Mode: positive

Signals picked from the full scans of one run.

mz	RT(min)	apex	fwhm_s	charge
763.963	2.71	4.0e3	2	-
800.969	2.71	3.9e3	3	-
769.552	2.71	3.8e3	2	-
419.463	2.71	3.8e3	2	-
541.283	2.71	3.8e3	2	2
789.581	2.71	3.7e3	2	-
688.336	2.71	3.7e3	3	-
797.105	2.71	3.6e3	2	-
953.451	2.71	3.5e3	2	-
419.716	2.71	3.5e3	2	-
550.644	2.71	3.5e3	2	3
914.948	2.71	3.4e3	2	-
688.138	2.71	3.3e3	2	-
559.284	2.71	3.3e3	2	-
967.932	2.71	3.2e3	3	2
763.364	2.71	1.2e4	3	-
774.351	2.71	9.1e3	2	-
770.955	2.71	5.1e3	2	-
873.174	2.71	5.0e3	2	2
755.167	2.71	4.8e3	2	-
413.239	2.71	4.6e3	2	-
963.438	2.71	4.5e3	2	-
771.351	2.71	3.6e3	3	-
770.756	2.71	3.6e3	2	-
755.969	2.71	3.5e3	3	-
789.976	2.71	3.4e3	3	-
755.367	2.72	9.2e3	2	-
755.573	2.72	7.4e3	2	-
755.768	2.72	7.1e3	2	-
583.699	2.72	6.8e3	2	-
698.374	2.72	4.4e3	2	2
516.307	2.72	2.0e4	2	2
255.942	2.72	1.1e4	4	-
486.583	2.72	7.3e3	2	3
583.901	2.72	5.9e3	2	-
573.304	2.72	5.2e3	2	2
465.924	2.72	5.1e3	2	-
583.495	2.72	4.9e3	2	-
749.373	2.72	4.3e3	2	-
486.418	2.72	3.7e3	2	3
749.623	2.72	3.6e3	2	-
549.281	2.72	3.5e3	2	2
466.252	2.72	3.5e3	2	3
357.192	2.72	3.3e3	2	-
511.756	2.72	3.2e3	2	-
584.098	2.72	3.2e3	2	-
517.261	2.73	4.5e3	3	2
578.802	2.73	4.0e3	3	2
535.280	2.73	3.6e3	2	2
320.724	2.73	3.5e3	2	-
491.933	2.73	8.7e3	3	3
737.389	2.73	3.4e3	2	2
478.237	2.74	1.9e4	2	2
478.487	2.74	1.9e4	2	-
637.312	2.74	8.5e3	2	3
413.883	2.74	7.8e3	2	3
574.322	2.74	5.5e3	2	3
478.988	2.74	5.3e3	2	-
487.727	2.74	4.1e3	3	2
620.319	2.74	3.6e3	3	-
344.685	2.74	3.6e3	2	-
539.282	2.75	9.7e3	2	-
557.266	2.75	7.3e3	3	-
506.271	2.75	6.4e3	4	2
363.656	2.75	5.5e3	2	2
431.428	2.75	4.9e3	2	-
688.358	2.75	4.9e3	2	1
718.374	2.75	4.5e3	3	-
487.971	2.75	3.7e3	2	-
506.522	2.75	3.7e3	2	-
147.035	2.75	3.5e3	52	-
400.584	2.75	3.4e3	2	-
432.279	2.75	2.6e4	2	1
538.528	2.75	2.5e4	2	2
437.235	2.75	2.2e4	2	1
415.253	2.75	7.7e3	2	1
431.030	2.75	7.0e3	2	-
717.703	2.75	5.0e3	3	3
548.265	2.75	4.2e3	3	-
599.389	2.76	2.9e4	2	1
300.198	2.76	1.3e4	3	2
263.138	2.76	4.1e3	2	-
378.165	2.76	3.3e3	3	-
566.831	2.76	3.2e3	2	2
526.066	2.76	6.3e3	2	-
360.236	2.76	6.2e3	2	-
343.540	2.76	6.0e3	3	3
643.826	2.76	4.1e3	3	2
525.868	2.77	7.5e3	2	-
343.130	2.77	7.4e3	2	-
525.666	2.77	5.8e3	2	-
644.002	2.77	5.2e3	3	-
363.165	2.77	4.5e3	2	-
657.330	2.77	4.3e3	2	-
643.833	2.77	4.2e3	2	3
552.145	2.77	3.2e3	2	-
397.227	2.78	1.5e4	2	2
492.650	2.78	5.8e3	2	-
492.450	2.78	4.4e3	2	-
583.312	2.78	4.3e3	2	3
